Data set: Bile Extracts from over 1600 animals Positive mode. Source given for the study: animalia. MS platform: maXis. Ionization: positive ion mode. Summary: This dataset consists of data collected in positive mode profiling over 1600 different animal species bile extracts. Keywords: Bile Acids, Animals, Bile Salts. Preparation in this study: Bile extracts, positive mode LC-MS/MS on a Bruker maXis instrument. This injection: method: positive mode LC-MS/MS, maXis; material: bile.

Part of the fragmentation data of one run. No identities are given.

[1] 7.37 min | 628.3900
121.030 11
139.073 6
154.041 6
220.066 6
226.897 6
237.174 6
265.124 6
305.131 7
325.203 8
349.141 6
349.211 7
388.351 7
628.390 100

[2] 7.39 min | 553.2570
112.051 6
121.107 5
149.062 5
191.108 5
254.130 6
350.228 5
419.166 13
420.168 7
493.316 6
510.289 6
551.363 7
553.255 100

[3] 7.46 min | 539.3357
140.069 7
147.081 5
148.002 8
207.055 5
221.210 5
406.297 7
471.300 6
506.373 6
506.409 11
536.414 7
539.335 100

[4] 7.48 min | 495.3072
106.021 4
145.100 3
168.069 3
179.144 4
181.083 4
184.070 7
235.166 3
383.189 5
447.291 3
452.262 3
465.336 3
493.249 5
493.321 10
493.472 4
495.305 100

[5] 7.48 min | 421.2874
98.983 6
109.099 6
124.049 6
146.980 35
221.053 37
224.110 5
233.191 6
313.126 5
313.204 11
321.075 8
321.134 26
322.136 6
331.213 22
332.227 10
347.220 8
419.193 6
419.301 36
419.381 9
421.289 100

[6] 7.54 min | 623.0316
125.990 4
245.934 7
267.942 4
287.945 8
289.943 6
290.928 8
291.928 6
309.948 6
329.958 4
331.955 12
333.947 7
349.965 8
351.964 7
353.944 9
371.966 4
393.969 21
394.964 5
395.966 4
413.981 12
415.965 9
455.988 20
457.984 5
475.994 16
477.988 45
478.985 7
539.905 9
540.008 100
541.015 16
557.959 10
558.021 48
559.017 5
623.032 100

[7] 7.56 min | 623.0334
125.995 7
245.936 5
274.927 5
289.946 11
290.922 5
291.939 5
292.919 5
311.948 6
331.948 11
333.944 6
351.964 10
352.951 4
353.961 5
393.965 24
395.955 6
413.972 14
414.974 4
415.972 18
455.980 18
457.986 9
475.995 27
477.988 35
478.982 4
540.005 100
541.001 12
558.017 26
559.017 4
623.030 93

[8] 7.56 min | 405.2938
131.012 16
137.011 12
149.031 13
157.046 12
167.002 13
184.073 47
192.134 12
250.166 16
264.264 21
268.963 12
333.259 19
345.205 14
403.212 31
403.259 100

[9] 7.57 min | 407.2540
95.047 3
105.061 3
106.050 2
111.045 3
124.967 3
124.999 4
128.054 2
137.088 3
184.064 12
248.160 5
251.053 4
295.095 3
295.124 3
335.255 3
339.211 5
352.072 3
363.247 3
405.278 24
407.250 100

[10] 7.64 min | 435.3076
139.077 40
149.027 49
179.145 38
220.793 30
359.248 32
392.271 38
393.221 34
393.264 31
433.255 34
433.301 75
433.335 100

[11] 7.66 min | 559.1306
109.062 4
109.102 5
158.967 5
182.131 5
184.075 6
223.070 8
225.060 7
226.063 6
228.035 5
238.080 5
255.129 5
299.062 5
301.048 5
357.048 8
431.076 5
556.462 6
557.333 5
557.397 5
559.128 100

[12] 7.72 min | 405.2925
109.108 50
120.085 48
134.022 38
135.001 99
173.141 39
184.079 61
264.198 37
264.256 52
403.248 100
403.416 57
